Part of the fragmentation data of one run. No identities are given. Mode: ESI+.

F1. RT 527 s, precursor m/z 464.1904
171.1354 / 100; 391.1018 / 22; 112.9678 / 20; 146.1905 / 20; 186.9096 / 19; 378.3094 / 19; 415.1790 / 18; 239.0308 / 18; 277.0290 / 17; 140.1376 / 16; 224.9268 / 16

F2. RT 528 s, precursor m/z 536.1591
299.0577 / 100; 281.0474 / 93; 149.0429 / 62; 415.0311 / 54; 344.9722 / 23; 359.0227 / 16; 341.0143 / 13; 221.0813 / 13; 167.0536 / 10; 223.0610 / 9; 147.0637 / 8; 326.9617 / 6; 239.0910 / 5; 355.0669 / 3; 503.1048 / 3; 225.0390 / 3; 476.8617 / 2; 377.3777 / 2

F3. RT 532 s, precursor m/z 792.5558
607.6788 / 100; 705.5286 / 20; 605.7357 / 15; 775.6398 / 14; 774.8032 / 9; 606.7414 / 9; 717.6411 / 6; 748.8817 / 4; 524.2148 / 4; 408.2017 / 4; 669.5635 / 3; 448.3009 / 3; 633.8175 / 3; 635.4294 / 3; 706.9615 / 3; 475.5605 / 2; 604.5522 / 2; 757.5986 / 2

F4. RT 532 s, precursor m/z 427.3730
111.0428 / 100; 101.0586 / 60; 129.0530 / 59; 409.2241 / 12; 147.0627 / 5; 318.8539 / 3; 160.0429 / 3; 222.8974 / 2; 114.1144 / 2; 215.2293 / 2; 119.1500 / 2

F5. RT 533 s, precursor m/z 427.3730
269.1718 / 100; 287.2085 / 27; 129.0253 / 15; 409.1967 / 6; 410.2480 / 5; 367.1284 / 4; 111.0820 / 4; 141.1207 / 2; 267.8289 / 2; 251.2719 / 2; 255.1368 / 1; 185.1783 / 1

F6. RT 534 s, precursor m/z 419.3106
275.0916 / 100; 293.1328 / 44; 127.1071 / 39; 401.0411 / 16; 149.0304 / 11; 401.9393 / 8; 358.9318 / 7; 376.3410 / 5; 265.2826 / 4; 375.0165 / 4; 289.2620 / 4; 297.2646 / 3; 373.4027 / 3; 317.1113 / 3; 334.0457 / 2; 356.1332 / 2; 273.9359 / 2; 246.1090 / 2

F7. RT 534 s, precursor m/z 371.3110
195.0333 / 100; 111.0426 / 29; 129.0529 / 28; 268.2599 / 27; 116.9665 / 22; 285.0064 / 17; 101.0585 / 13; 355.0647 / 12; 268.9458 / 9; 361.9577 / 8; 310.9921 / 6; 138.9909 / 6; 149.0428 / 6; 329.0034 / 6; 147.0631 / 5; 192.8940 / 3; 105.0325 / 3; 118.9820 / 3

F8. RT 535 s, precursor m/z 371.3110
259.1489 / 100; 355.0774 / 77; 241.1130 / 26; 128.9879 / 23; 268.3010 / 21; 147.0176 / 20; 353.2034 / 13; 329.0475 / 9; 354.2033 / 7; 111.0666 / 4; 356.0834 / 4; 283.1704 / 3; 311.0840 / 3; 295.1854 / 2; 330.0835 / 2; 271.1195 / 2; 313.2412 / 2; 249.1110 / 1

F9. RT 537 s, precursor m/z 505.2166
488.2766 / 100; 445.1088 / 30; 449.1451 / 21; 487.1845 / 20; 447.2323 / 16; 489.0348 / 15; 460.8343 / 14; 420.1007 / 12; 399.3234 / 11; 421.1793 / 10; 442.8681 / 7; 473.4039 / 6; 333.1752 / 6; 417.4241 / 6; 239.1943 / 6; 470.2721 / 5; 458.2805 / 5; 497.3378 / 5

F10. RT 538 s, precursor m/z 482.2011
465.1969 / 100; 464.4248 / 24; 473.8296 / 14; 397.0486 / 5; 413.9432 / 4; 440.8609 / 4; 454.9043 / 4; 437.8247 / 4; 466.0558 / 4; 447.4089 / 3; 423.1187 / 3; 422.1174 / 3; 421.4239 / 3; 424.3195 / 2; 309.0326 / 2; 398.0864 / 2; 331.1385 / 2; 408.9732 / 2

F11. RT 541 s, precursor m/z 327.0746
250.9314 / 100; 309.0519 / 27; 105.0293 / 24; 205.1330 / 20; 223.0592 / 10; 207.1009 / 9; 267.0488 / 9; 253.2288 / 9; 175.0068 / 8; 318.2326 / 5; 177.1886 / 4; 133.1129 / 4; 268.1464 / 4; 310.1625 / 3; 285.9832 / 3; 230.9998 / 3; 281.2323 / 3; 227.2415 / 3

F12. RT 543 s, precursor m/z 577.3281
415.2782 / 100; 416.4054 / 26; 519.0615 / 20; 559.2772 / 12; 560.0959 / 10; 517.2021 / 9; 185.1388 / 7; 542.4030 / 5; 568.7678 / 4; 545.3964 / 3; 221.1410 / 3; 532.9858 / 3; 487.9346 / 3; 263.0366 / 3; 519.8450 / 2; 492.2191 / 2; 341.1726 / 2; 534.9445 / 2

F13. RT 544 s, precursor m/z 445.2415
429.1031 / 100; 427.2984 / 27; 436.7719 / 16; 401.0301 / 14; 428.4343 / 14; 384.9453 / 11; 371.3635 / 8; 410.9209 / 7; 307.3573 / 6; 413.2209 / 5; 325.0776 / 4; 393.8810 / 4; 309.2529 / 4; 358.8462 / 4; 206.1327 / 4; 402.9100 / 4; 407.2862 / 4; 399.0895 / 4

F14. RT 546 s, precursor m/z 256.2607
239.1686 / 100; 238.2198 / 82; 221.2224 / 47; 220.2245 / 26; 203.2411 / 16; 214.0364 / 14; 214.9945 / 8; 195.0946 / 8; 196.1383 / 7; 172.1587 / 6; 127.1406 / 5; 197.2045 / 5; 213.2115 / 5; 174.1422 / 4; 193.1660 / 4; 210.1526 / 4; 229.1899 / 4; 240.2493 / 4

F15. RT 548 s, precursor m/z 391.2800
149.0214 / 100; 335.0396 / 31; 167.0316 / 13; 161.0345 / 3; 193.0980 / 2; 239.0454 / 2; 336.0469 / 1; 259.0101 / 1

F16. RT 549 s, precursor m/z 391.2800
279.1092 / 100; 149.0078 / 77; 113.0950 / 30; 261.0253 / 24; 166.9959 / 18; 373.1445 / 7; 335.0513 / 3; 374.1187 / 3; 359.2722 / 1

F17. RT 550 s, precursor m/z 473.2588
412.9951 / 100; 455.1788 / 86; 388.0623 / 53; 417.3440 / 42; 428.9947 / 40; 456.2925 / 31; 414.4016 / 30; 329.3185 / 25; 404.3858 / 22; 401.3278 / 18; 415.3481 / 17; 437.3078 / 17; 416.7209 / 16; 288.8421 / 15; 295.0014 / 15; 280.9691 / 14; 387.4285 / 12; 347.8797 / 12

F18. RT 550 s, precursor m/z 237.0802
195.0336 / 100; 116.9667 / 87; 134.9770 / 12; 237.0763 / 5; 227.9223 / 3; 152.9872 / 3; 209.0931 / 2; 191.0830 / 1

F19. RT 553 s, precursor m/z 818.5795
783.2833 / 100; 633.5984 / 78; 729.3262 / 20; 731.6678 / 15; 800.3658 / 8; 421.2452 / 6; 671.3868 / 6; 732.7605 / 6; 653.4989 / 5; 765.3004 / 4; 758.8845 / 4; 791.4764 / 3; 761.7755 / 3; 591.5197 / 3; 733.9309 / 3; 784.7521 / 3; 811.6886 / 2; 814.4922 / 2

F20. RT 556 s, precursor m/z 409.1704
391.1609 / 100; 377.0922 / 89; 331.1978 / 57; 392.2488 / 33; 349.0611 / 22; 350.9471 / 19; 365.8973 / 11; 364.9860 / 10; 400.4506 / 10; 353.1497 / 7; 381.7990 / 7; 277.1838 / 6; 333.2678 / 6; 261.0195 / 5; 123.1497 / 5; 307.3248 / 5; 347.9935 / 5; 265.0912 / 4

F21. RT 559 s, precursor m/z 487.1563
431.2745 / 100; 469.0246 / 95; 470.1459 / 33; 427.2207 / 29; 478.1166 / 27; 443.0683 / 26; 429.2113 / 20; 479.6707 / 16; 422.8550 / 14; 444.0418 / 12; 388.3107 / 11; 446.0476 / 11; 331.4095 / 10; 330.0868 / 9; 428.1357 / 9; 451.3001 / 8; 470.9765 / 7; 425.1815 / 7

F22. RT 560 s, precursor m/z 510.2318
331.1262 / 100; 433.1483 / 89; 387.1879 / 52; 377.0866 / 38; 465.1745 / 18; 369.1781 / 13; 409.1116 / 10; 321.0246 / 7; 117.0086 / 6; 181.0239 / 4; 147.0187 / 4; 313.1173 / 3; 275.0626 / 3; 231.0743 / 3; 175.0129 / 3; 447.1608 / 2; 179.0431 / 2; 347.0792 / 2

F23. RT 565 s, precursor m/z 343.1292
223.0609 / 100; 240.1928 / 78; 105.0070 / 44; 221.0799 / 21; 325.2790 / 7; 231.2196 / 5; 243.1028 / 5; 249.0630 / 3; 297.2387 / 2; 283.0305 / 2; 326.2020 / 2; 301.0176 / 2; 119.0387 / 1; 240.9829 / 1

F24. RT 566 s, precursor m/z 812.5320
627.5853 / 100; 605.6621 / 93; 208.0006 / 92; 725.5968 / 90; 714.6282 / 50; 530.4074 / 9; 645.6527 / 9; 528.3052 / 7; 454.4154 / 7; 724.9491 / 7; 794.5656 / 6; 606.6863 / 6; 727.1316 / 5; 546.4263 / 5; 781.5474 / 3; 604.6389 / 3; 629.3343 / 2; 603.8923 / 2

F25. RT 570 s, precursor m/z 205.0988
187.1417 / 100; 149.0743 / 67; 164.0595 / 50; 163.0441 / 44; 188.0144 / 36; 116.1418 / 18; 119.0900 / 13; 203.2156 / 12; 133.0318 / 12; 146.8224 / 7; 143.1593 / 7; 198.1272 / 6; 201.0516 / 5; 116.8867 / 5; 151.9229 / 5

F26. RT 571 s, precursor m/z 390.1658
372.1232 / 100; 334.2052 / 24; 325.1706 / 18; 373.1501 / 14; 333.0923 / 9; 329.2067 / 9; 335.0438 / 7; 304.8843 / 3; 280.2434 / 3; 345.1945 / 2; 358.2095 / 2; 316.3516 / 2; 327.1841 / 2; 332.0254 / 2; 253.2598 / 2; 355.3415 / 2; 205.1220 / 2; 271.1109 / 1

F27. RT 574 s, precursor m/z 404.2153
387.1559 / 100; 386.1467 / 96; 374.3615 / 39; 348.3459 / 25; 395.8806 / 22; 239.0475 / 19; 359.4185 / 16; 360.9930 / 14; 330.1480 / 13; 105.0956 / 13; 319.1685 / 10; 222.1190 / 10; 360.0647 / 10; 221.1285 / 9; 123.0832 / 9; 286.0245 / 9; 310.2267 / 9; 316.1754 / 9

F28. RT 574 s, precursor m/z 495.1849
439.1222 / 100; 369.1776 / 92; 495.1832 / 77; 313.1155 / 53; 181.0235 / 32; 283.1055 / 18; 179.0444 / 11; 195.0389 / 10; 127.0138 / 9; 209.0543 / 6; 383.0604 / 5; 257.0541 / 4; 227.0435 / 3; 410.1711 / 3; 339.1664 / 2; 239.0422 / 2; 175.0125 / 1; 231.0757 / 1

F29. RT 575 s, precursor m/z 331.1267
331.1264 / 100; 175.0131 / 69; 231.0750 / 21; 275.0644 / 20; 101.0586 / 7; 227.0437 / 6; 98.9831 / 4; 181.0236 / 2; 108.0432 / 1; 243.0755 / 1

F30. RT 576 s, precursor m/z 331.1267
275.0407 / 100; 174.9460 / 58; 252.9826 / 43; 313.2195 / 34; 231.1165 / 33; 255.0638 / 31; 203.1807 / 14; 285.1374 / 9; 227.1273 / 9; 295.2756 / 8; 245.1330 / 6; 249.1837 / 5; 299.3115 / 4; 243.2889 / 4; 229.2696 / 4; 271.2308 / 4; 211.0094 / 4; 167.1075 / 3

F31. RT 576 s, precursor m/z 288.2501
106.0850 / 100; 288.2495 / 54; 227.1974 / 31; 178.0685 / 11; 270.2397 / 5; 177.0651 / 3

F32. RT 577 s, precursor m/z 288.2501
106.0154 / 100; 227.1879 / 49; 270.2302 / 31; 271.1325 / 15; 88.0931 / 13; 246.0565 / 7; 178.0592 / 6; 229.1273 / 4; 226.1524 / 2; 177.0250 / 2; 242.1386 / 1; 251.9801 / 1; 253.0154 / 1; 214.1585 / 1; 203.2054 / 1; 247.0205 / 1; 115.0278 / 1; 140.0006 / 1

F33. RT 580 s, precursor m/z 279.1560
204.9832 / 100; 261.2071 / 58; 148.9812 / 18; 243.2599 / 17; 167.0795 / 12; 262.0916 / 11; 218.9697 / 9; 215.1299 / 8; 234.8794 / 6; 237.1019 / 6; 247.1395 / 4; 233.2885 / 4; 141.1349 / 4; 177.0813 / 4; 163.0427 / 3; 136.8338 / 3; 123.1532 / 3; 238.0084 / 3

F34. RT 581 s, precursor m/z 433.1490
433.1487 / 100; 244.9943 / 19; 377.0870 / 14; 147.1150 / 10; 321.0248 / 9; 98.9831 / 7; 223.0490 / 4; 279.1111 / 3; 215.1403 / 2; 163.0136 / 2; 210.9474 / 1; 189.1612 / 1; 226.9842 / 1; 208.9504 / 1; 151.0134 / 1; 161.1308 / 1; 159.0784 / 1; 91.0532 / 1

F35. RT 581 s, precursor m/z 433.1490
377.0373 / 100; 320.9300 / 56; 433.1487 / 36; 279.0510 / 30; 322.8409 / 13; 335.1038 / 13; 244.9230 / 13; 222.9466 / 10; 215.1282 / 9; 388.1644 / 7; 318.8515 / 3; 159.0050 / 3; 187.1099 / 2; 189.1668 / 2; 227.0412 / 2; 210.9947 / 2; 271.2807 / 1; 147.0322 / 1

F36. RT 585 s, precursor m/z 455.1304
437.2181 / 100; 446.9074 / 61; 395.1775 / 53; 397.1693 / 34; 394.1556 / 31; 391.8750 / 29; 438.2646 / 27; 320.9829 / 26; 436.3132 / 20; 417.2550 / 19; 375.3150 / 17; 396.1870 / 16; 420.2899 / 15; 193.1347 / 14; 245.2155 / 13; 363.0649 / 13; 285.0932 / 13; 390.9565 / 12

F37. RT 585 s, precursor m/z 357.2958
316.8538 / 100; 105.0322 / 69; 115.0374 / 57; 227.9223 / 47; 267.9637 / 27; 326.8497 / 23; 247.1655 / 20; 287.0028 / 18; 237.9169 / 16; 261.1808 / 14; 135.1148 / 14; 215.1758 / 12; 221.1502 / 12; 276.8105 / 12; 149.1303 / 11; 109.0998 / 11; 161.1298 / 11; 275.1964 / 9

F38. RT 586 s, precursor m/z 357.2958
245.1314 / 100; 339.1918 / 56; 115.0175 / 38; 133.0037 / 23; 227.1734 / 17; 340.2080 / 14; 297.1417 / 9; 243.2038 / 8; 275.2544 / 8; 247.1989 / 7; 321.4009 / 6; 301.0991 / 6; 341.0451 / 5; 235.1815 / 5; 221.1559 / 4; 215.1193 / 4; 105.0666 / 4; 348.7894 / 3

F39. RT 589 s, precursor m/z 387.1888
331.1265 / 100; 175.0132 / 13; 387.1884 / 10; 275.0645 / 9; 231.0751 / 8; 101.0586 / 1; 227.0436 / 1

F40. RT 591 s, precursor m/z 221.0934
203.1767 / 100; 193.1779 / 28; 133.0990 / 16; 165.1202 / 15; 109.0923 / 8; 215.0414 / 7; 179.2066 / 6; 161.0889 / 5; 180.1651 / 4; 119.1147 / 4; 105.0029 / 4; 175.2184 / 4; 163.1922 / 3; 139.0431 / 3; 204.1260 / 3; 111.0041 / 2; 143.1283 / 2

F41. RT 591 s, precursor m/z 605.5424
95.0844 / 100; 109.0999 / 65; 97.1000 / 47; 135.1152 / 42; 121.0997 / 40; 123.1154 / 28; 111.1154 / 26; 93.0689 / 18; 149.1304 / 18; 107.0841 / 14; 265.2487 / 13; 605.5440 / 12; 247.2392 / 9; 163.1462 / 6; 137.1307 / 6; 151.1463 / 5; 153.1257 / 5; 111.0795 / 5

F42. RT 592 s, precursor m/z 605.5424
588.1656 / 100; 587.0464 / 61; 570.2174 / 44; 547.2540 / 42; 562.0312 / 37; 265.2258 / 34; 545.0673 / 29; 575.2676 / 21; 372.2428 / 21; 545.8148 / 21; 531.5863 / 17; 521.8354 / 16; 569.1243 / 14; 465.9288 / 14; 597.0388 / 14; 465.2183 / 13; 417.2287 / 13; 509.2174 / 13

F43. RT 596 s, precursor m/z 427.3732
111.0426 / 100; 129.0529 / 69; 101.0585 / 55; 409.2218 / 10; 269.2066 / 8; 147.0622 / 7; 318.8524 / 3; 342.8133 / 2; 427.3724 / 2; 181.0316 / 2; 104.8866 / 2; 413.9235 / 2; 224.9466 / 2; 279.0957 / 2; 107.0924 / 2

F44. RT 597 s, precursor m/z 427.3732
269.1758 / 100; 287.1992 / 29; 367.1131 / 17; 128.9518 / 14; 409.3178 / 8; 410.2877 / 4; 111.0168 / 4; 315.3815 / 3; 141.1876 / 2; 396.2388 / 2; 418.3047 / 1; 185.0456 / 1; 251.2520 / 1

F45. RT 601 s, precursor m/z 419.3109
275.1097 / 100; 293.1570 / 68; 127.0751 / 45; 401.1763 / 23; 359.0640 / 10; 383.2448 / 9; 265.2733 / 8; 402.2129 / 8; 391.7809 / 7; 149.1317 / 7; 363.2279 / 6; 301.1614 / 6; 410.8405 / 5; 403.1307 / 4; 384.1693 / 4; 361.1478 / 4; 286.8037 / 3; 294.1059 / 3

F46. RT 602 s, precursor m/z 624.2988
465.2695 / 100; 606.3373 / 25; 607.2297 / 23; 295.2198 / 13; 596.9677 / 8; 579.2184 / 7; 612.7874 / 7; 564.4512 / 7; 160.1508 / 7; 369.2506 / 6; 561.0701 / 5; 311.2437 / 4; 309.2702 / 4; 539.5303 / 4; 355.0883 / 4; 220.8950 / 3; 410.4830 / 3; 598.1868 / 3

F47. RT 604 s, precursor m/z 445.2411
429.0845 / 100; 428.0710 / 34; 427.2214 / 21; 436.8764 / 20; 385.2742 / 10; 325.0872 / 9; 384.3915 / 9; 333.1978 / 7; 336.2881 / 7; 310.9913 / 6; 369.3036 / 6; 203.1706 / 5; 382.8622 / 4; 243.1332 / 4; 195.2320 / 4; 187.1602 / 4; 345.1353 / 3; 239.1384 / 3

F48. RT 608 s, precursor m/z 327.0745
207.0444 / 100; 105.0034 / 94; 205.0226 / 39; 250.9702 / 32; 309.0905 / 19; 249.0789 / 13; 129.0414 / 8; 221.1309 / 4; 206.0226 / 4; 253.2687 / 4; 267.1295 / 3; 310.1730 / 3; 167.0558 / 2; 174.9745 / 2; 231.1313 / 2; 281.1869 / 2; 215.0100 / 2; 318.7996 / 1

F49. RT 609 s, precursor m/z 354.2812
103.0531 / 100; 175.0282 / 92; 337.1748 / 57; 336.1673 / 14; 267.0609 / 4; 310.0781 / 4; 319.0018 / 3; 309.0231 / 2; 119.0846 / 1; 294.1856 / 1; 163.1425 / 1

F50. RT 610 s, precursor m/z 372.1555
325.1681 / 100; 356.0749 / 90; 260.1460 / 47; 354.2093 / 27; 259.1974 / 27; 355.1850 / 23; 242.2967 / 14; 269.3377 / 13; 129.0832 / 12; 252.1501 / 12; 147.1349 / 11; 312.0353 / 10; 148.0127 / 9; 327.1199 / 8; 283.2807 / 8; 241.1689 / 6; 330.1780 / 6; 337.2414 / 5

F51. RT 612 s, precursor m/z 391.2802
148.9801 / 100; 280.0783 / 78; 279.0526 / 63; 374.2706 / 46; 149.9143 / 46; 114.1245 / 25; 166.9340 / 22; 113.0678 / 19; 337.0398 / 17; 331.8505 / 15; 375.2291 / 15; 261.2519 / 15; 262.1989 / 14; 167.9171 / 11; 329.1778 / 7; 348.0277 / 7; 242.2416 / 5; 357.2681 / 5

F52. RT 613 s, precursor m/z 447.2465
391.1042 / 100; 353.1832 / 62; 407.7837 / 47; 358.8939 / 29; 417.7787 / 12; 149.0220 / 11; 356.8954 / 10; 318.8527 / 7; 335.0438 / 7; 179.0320 / 6; 163.0496 / 5; 165.0276 / 5; 259.0115 / 5; 339.7395 / 4; 171.0283 / 4; 361.0139 / 4; 261.2824 / 4; 150.8677 / 4

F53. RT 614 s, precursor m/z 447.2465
391.0741 / 100; 289.0620 / 53; 431.0307 / 36; 141.1372 / 31; 307.1939 / 27; 353.2508 / 27; 429.1573 / 16; 387.0316 / 14; 430.0944 / 11; 389.2029 / 10; 403.4318 / 8; 411.3501 / 5; 415.2926 / 4; 359.1819 / 4; 362.0232 / 4; 384.0906 / 4; 351.1382 / 4; 357.1310 / 3

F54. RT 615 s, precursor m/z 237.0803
116.9666 / 100; 195.0334 / 77; 134.9768 / 12; 227.9224 / 3; 152.9871 / 3; 105.0323 / 1

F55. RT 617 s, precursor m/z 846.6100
661.6412 / 100; 564.3149 / 11; 659.7612 / 8; 828.5198 / 7; 759.4988 / 6; 761.4211 / 5; 605.8333 / 5; 580.3501 / 4; 803.3884 / 4; 726.5526 / 4; 562.3531 / 4; 748.4819 / 4; 566.1862 / 4; 762.1683 / 4; 829.3193 / 3; 784.2830 / 3; 834.8422 / 3; 681.1075 / 3

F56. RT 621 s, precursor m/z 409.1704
391.2865 / 100; 392.2368 / 90; 363.2921 / 46; 351.1127 / 27; 348.8719 / 19; 373.6508 / 10; 364.2835 / 10; 381.2822 / 9; 374.4589 / 9; 377.1649 / 9; 353.2543 / 9; 297.1254 / 8; 347.2449 / 8; 324.9484 / 8; 245.1634 / 7; 367.8971 / 6; 187.1725 / 6; 337.4053 / 6

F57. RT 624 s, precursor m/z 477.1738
421.1033 / 100; 460.2809 / 11; 393.1531 / 10; 458.9993 / 5; 449.2211 / 4; 468.5630 / 2; 445.8540 / 1; 417.0476 / 1; 369.1581 / 1

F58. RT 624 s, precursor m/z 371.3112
195.0334 / 100; 105.0323 / 29; 111.0427 / 24; 268.2599 / 22; 129.0530 / 20; 116.9666 / 19; 285.0059 / 14; 101.0585 / 12; 205.0981 / 11; 191.0830 / 10; 233.0924 / 9; 315.1325 / 8; 355.0657 / 7; 268.9461 / 7; 310.9940 / 5; 138.9911 / 4; 329.0019 / 4; 361.9568 / 4

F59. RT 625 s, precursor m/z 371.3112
259.1182 / 100; 354.9981 / 80; 241.0420 / 32; 353.2302 / 27; 315.1070 / 25; 268.2509 / 24; 147.0166 / 23; 128.9655 / 20; 249.0800 / 10; 329.0774 / 9; 251.0787 / 8; 310.9818 / 5; 314.1852 / 4; 111.1102 / 4; 283.1880 / 3; 194.9928 / 2; 313.0960 / 2; 232.9582 / 2

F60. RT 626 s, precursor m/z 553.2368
535.2562 / 100; 495.1570 / 96; 536.2996 / 79; 493.4001 / 51; 509.1424 / 37; 455.1254 / 33; 490.9825 / 28; 517.5259 / 27; 526.2354 / 26; 492.1983 / 22; 357.2502 / 20; 543.8368 / 18; 469.0454 / 18; 225.0844 / 18; 433.2889 / 17; 541.5428 / 17; 296.1499 / 16; 421.2308 / 16

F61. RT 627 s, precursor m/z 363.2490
247.1593 / 100; 99.0828 / 31; 345.1136 / 31; 149.0575 / 19; 265.1154 / 19; 303.1598 / 8; 346.0739 / 6; 246.2839 / 6; 195.1912 / 4; 331.1668 / 4; 327.0912 / 3; 305.1207 / 3; 281.1487 / 2; 336.6567 / 2; 355.2771 / 2; 335.2619 / 2; 318.2517 / 2; 263.1207 / 2

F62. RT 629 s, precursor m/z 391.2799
279.1212 / 100; 148.9562 / 87; 113.0971 / 30; 260.9728 / 25; 166.9780 / 16; 373.1613 / 9; 71.0962 / 5; 278.1625 / 2; 374.1404 / 2; 313.2489 / 1

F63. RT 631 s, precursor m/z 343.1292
223.0205 / 100; 104.9905 / 39; 221.0132 / 22; 325.1704 / 12; 209.1281 / 6; 240.2327 / 6; 243.1367 / 6; 231.0807 / 5; 249.1320 / 2; 326.3076 / 2; 297.1919 / 1; 282.8363 / 1; 225.0202 / 1; 207.1239 / 1; 119.0582 / 1; 269.1971 / 1; 205.0955 / 1

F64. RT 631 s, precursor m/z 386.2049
105.0322 / 100; 297.2386 / 16; 247.1069 / 8; 325.1186 / 7; 320.8494 / 7; 316.8466 / 5; 158.0701 / 5; 106.8735 / 5; 147.9561 / 5; 322.9766 / 4; 94.9016 / 4; 152.8272 / 4; 143.9693 / 4; 309.1204 / 4; 164.8421 / 4

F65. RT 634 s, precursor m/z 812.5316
725.5062 / 100; 605.6371 / 92; 627.6299 / 77; 207.9138 / 67; 714.6046 / 42; 645.6133 / 10; 454.2348 / 5; 794.4983 / 5; 548.1733 / 4; 715.9341 / 3; 726.8640 / 3; 760.5314 / 3; 754.6848 / 3; 514.1605 / 3; 343.1725 / 3; 795.2306 / 2; 780.3568 / 2; 756.9458 / 2

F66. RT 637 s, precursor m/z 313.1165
257.0238 / 100; 205.0954 / 32; 83.0222 / 19; 295.1744 / 18; 175.0783 / 16; 253.1966 / 9; 149.0142 / 9; 267.2859 / 8; 91.0397 / 7; 183.1278 / 6; 231.1172 / 6; 271.2474 / 6; 193.1024 / 6; 239.0501 / 5; 227.1077 / 5; 296.1590 / 3; 201.0255 / 3; 281.2850 / 2

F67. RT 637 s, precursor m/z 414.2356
313.1160 / 100; 369.1780 / 26; 301.1369 / 6; 257.0540 / 5; 326.9247 / 2; 230.0892 / 1; 111.0428 / 1; 103.0741 / 1

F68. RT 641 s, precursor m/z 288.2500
106.0850 / 100; 227.1974 / 44; 178.0685 / 13; 288.2496 / 13; 270.2392 / 5; 177.0654 / 4; 109.0997 / 1; 95.0845 / 1; 183.1716 / 1

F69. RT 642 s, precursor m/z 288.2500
106.0443 / 100; 227.1823 / 40; 270.2480 / 21; 271.1283 / 7; 178.1354 / 5; 226.2621 / 4; 177.1303 / 2; 207.1496 / 2; 225.2037 / 2; 237.2346 / 2; 260.0047 / 2; 244.0352 / 2; 279.0693 / 1; 228.0262 / 1; 143.0453 / 1; 253.0621 / 1; 154.9325 / 1

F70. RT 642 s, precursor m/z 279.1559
149.0213 / 100; 105.0321 / 73; 261.2175 / 63; 95.0844 / 55; 109.0997 / 49; 123.1152 / 43; 137.0945 / 29; 201.0433 / 28; 135.1151 / 26; 243.2071 / 26; 203.1777 / 26; 121.0996 / 25; 137.1304 / 25; 119.0834 / 25; 179.0313 / 24; 157.0992 / 23; 107.0845 / 23; 149.1315 / 19

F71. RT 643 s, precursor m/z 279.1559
205.0316 / 100; 261.2252 / 53; 149.0714 / 22; 166.9878 / 13; 251.1077 / 8; 219.1352 / 8; 243.2744 / 7; 237.1079 / 6; 195.1143 / 5; 158.9594 / 4; 203.1136 / 4; 223.1924 / 4; 105.0704 / 4; 233.2870 / 4; 221.1921 / 4; 219.9547 / 3; 157.0457 / 3; 161.0081 / 3

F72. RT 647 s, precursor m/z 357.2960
316.8538 / 100; 267.9641 / 32; 326.8490 / 29; 115.0374 / 24; 105.0322 / 21; 227.9223 / 16; 287.0029 / 7; 91.0531 / 6; 298.8412 / 5; 237.9176 / 5; 317.8548 / 5; 265.9367 / 3; 268.9682 / 3; 279.9538 / 3; 285.0069 / 3; 209.9140 / 2; 288.0059 / 2; 119.0844 / 2

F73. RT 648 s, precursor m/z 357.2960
245.1058 / 100; 115.0267 / 31; 339.1595 / 25; 227.0627 / 18; 132.9432 / 17; 113.1018 / 9; 340.2478 / 7; 297.2397 / 6; 301.1092 / 5; 341.0436 / 4; 237.1502 / 4; 311.0217 / 4; 325.1935 / 3; 312.9286 / 3; 269.0362 / 2; 71.0827 / 2; 239.1402 / 2; 283.1682 / 2

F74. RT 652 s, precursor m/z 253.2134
235.1170 / 100; 217.1881 / 28; 210.9849 / 26; 194.9637 / 23; 192.9325 / 15; 207.1800 / 15; 197.2142 / 7; 151.0958 / 6; 111.1236 / 3; 161.0243 / 3; 236.0905 / 3; 175.0689 / 3; 136.9695 / 3; 169.0982 / 3; 225.1407 / 3; 121.0881 / 2; 183.0674 / 2; 155.1488 / 2

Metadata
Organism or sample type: Homo sapiens
Mass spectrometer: LTQ Orbitrap Velos
Material: cultured lung cells, lipid extract
Treatment: pandemic H1N1 influenza virus (Cal04)
Extract: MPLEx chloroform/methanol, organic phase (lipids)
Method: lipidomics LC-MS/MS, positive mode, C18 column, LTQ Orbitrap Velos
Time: 0 h
Strain: Calu-3
Study: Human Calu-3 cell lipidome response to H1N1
